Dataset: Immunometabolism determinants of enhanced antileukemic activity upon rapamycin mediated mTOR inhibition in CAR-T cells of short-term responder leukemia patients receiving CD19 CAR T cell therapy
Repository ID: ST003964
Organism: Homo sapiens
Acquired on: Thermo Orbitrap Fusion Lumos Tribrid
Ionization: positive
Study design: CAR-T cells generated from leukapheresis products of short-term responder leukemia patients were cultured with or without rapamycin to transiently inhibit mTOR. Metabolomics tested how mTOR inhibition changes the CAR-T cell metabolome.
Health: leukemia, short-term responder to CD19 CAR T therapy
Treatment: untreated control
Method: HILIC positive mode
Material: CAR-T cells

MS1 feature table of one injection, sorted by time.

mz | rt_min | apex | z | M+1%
310.2356 | 0.06 | 2.2e5 | - | -
333.1674 | 0.06 | 2.2e5 | - | -
158.1539 | 0.06 | 2.0e5 | - | -
173.0785 | 0.06 | 2.0e5 | - | -
371.3156 | 0.06 | 1.9e5 | - | -
159.9700 | 0.06 | 1.7e5 | - | -
115.0754 | 0.06 | 1.7e5 | - | -
329.1573 | 0.06 | 1.6e5 | - | -
183.1017 | 0.06 | 1.5e5 | - | -
334.1862 | 0.06 | 1.4e5 | - | -
295.1905 | 0.06 | 1.4e5 | - | -
101.0597 | 0.06 | 1.4e5 | - | -
255.1219 | 0.06 | 1.3e5 | - | -
460.2698 | 0.06 | 1.3e5 | - | -
165.0911 | 0.06 | 1.3e5 | - | -
337.1047 | 0.06 | 1.2e5 | - | -
295.1525 | 0.06 | 1.2e5 | - | -
300.9886 | 0.07 | 3.7e5 | - | -
114.0913 | 0.07 | 2.9e5 | - | -
126.1365 | 0.07 | 1.8e5 | - | -
80.1310 | 0.07 | 1.3e5 | - | -
708.5109 | 0.08 | 2.6e5 | 1 | 57
209.1172 | 0.08 | 1.4e5 | - | -
685.4349 | 0.08 | 1.3e5 | - | -
130.1590 | 0.09 | 1.0e6 | - | -
103.1310 | 0.09 | 6.7e5 | - | -
157.9746 | 0.09 | 4.1e5 | - | -
92.0369 | 0.09 | 4.0e5 | - | -
139.9879 | 0.09 | 4.0e5 | - | -
199.0390 | 0.09 | 1.9e5 | - | -
240.9673 | 0.09 | 1.9e5 | - | -
109.0648 | 0.09 | 1.7e5 | - | -
123.1168 | 0.09 | 1.7e5 | - | -
426.9532 | 0.09 | 1.7e5 | - | -
373.9630 | 0.09 | 1.3e5 | - | -
100.1121 | 0.09 | 1.3e5 | - | -
158.0125 | 0.10 | 4.5e5 | - | -
187.2251 | 0.10 | 4.2e5 | - | -
126.9720 | 0.10 | 1.8e5 | - | -
258.9779 | 0.10 | 1.5e5 | - | -
355.9523 | 0.10 | 1.5e5 | - | -
112.9784 | 0.10 | 1.4e5 | - | -
281.9939 | 0.11 | 7.8e5 | 1 | 14
98.9842 | 0.11 | 4.8e5 | - | -
97.0396 | 0.11 | 2.0e5 | - | -
154.9774 | 0.11 | 2.0e5 | - | -
141.9834 | 0.11 | 1.6e5 | - | -
280.9537 | 0.11 | 1.4e5 | - | -
121.9661 | 0.12 | 6.6e5 | - | -
148.0604 | 0.12 | 3.2e5 | - | -
232.9982 | 0.12 | 2.9e5 | - | -
396.9789 | 0.12 | 2.2e5 | - | -
204.9947 | 0.12 | 1.5e5 | - | -
154.0050 | 0.12 | 1.3e5 | - | -
165.0509 | 0.13 | 5.7e5 | 1 | 10
311.9682 | 0.13 | 3.0e5 | - | -
183.0615 | 0.13 | 2.7e5 | - | -
197.0008 | 0.13 | 1.2e5 | - | -
184.0734 | 0.14 | 2.0e5 | - | -
163.9684 | 0.14 | 1.5e5 | - | -
124.0243 | 0.14 | 1.2e5 | - | -
165.9829 | 0.15 | 2.6e5 | - | -
196.0039 | 0.15 | 1.5e5 | - | -
239.9272 | 0.15 | 1.4e5 | - | -
142.0349 | 0.15 | 1.4e5 | - | -
175.1190 | 0.15 | 1.2e5 | - | -
199.9990 | 0.15 | 1.2e5 | - | -
121.9662 | 0.16 | 1.1e6 | - | -
103.1311 | 0.16 | 7.1e5 | - | -
185.9587 | 0.16 | 3.7e5 | - | -
200.0231 | 0.16 | 3.4e5 | - | -
164.0068 | 0.16 | 1.6e5 | - | -
103.9554 | 0.17 | 1.0e6 | - | -
348.0703 | 0.17 | 2.6e5 | - | -
155.9742 | 0.17 | 1.6e5 | - | -
202.9943 | 0.18 | 1.6e5 | - | -
106.0863 | 0.19 | 3.3e5 | - | -
130.1590 | 0.20 | 1.1e6 | - | -
156.1383 | 0.20 | 1.7e5 | - | -
184.0030 | 0.20 | 1.2e5 | - | -
211.9972 | 0.21 | 1.3e5 | - | -
81.0447 | 0.22 | 7.2e5 | - | -
107.0604 | 0.22 | 1.3e5 | - | -
121.9662 | 0.23 | 1.1e6 | - | -
368.4249 | 0.24 | 1.5e5 | - | -
199.1805 | 0.26 | 1.5e5 | - | -
103.1311 | 0.27 | 7.5e5 | - | -
138.0913 | 0.27 | 4.9e5 | - | -
172.1332 | 0.27 | 1.2e5 | - | -
139.1230 | 0.30 | 6.5e5 | - | -
153.1386 | 0.30 | 1.2e5 | - | -
151.9792 | 0.30 | 1.2e5 | - | -
105.9536 | 0.33 | 4.8e5 | - | -
121.9662 | 0.36 | 1.2e6 | - | -
103.9554 | 0.36 | 1.1e6 | - | -
123.9644 | 0.36 | 5.6e5 | - | -
187.9569 | 0.36 | 1.6e5 | - | -
145.9792 | 0.37 | 2.9e5 | - | -
138.0913 | 0.38 | 5.3e5 | - | -
212.9914 | 0.39 | 1.4e5 | - | -
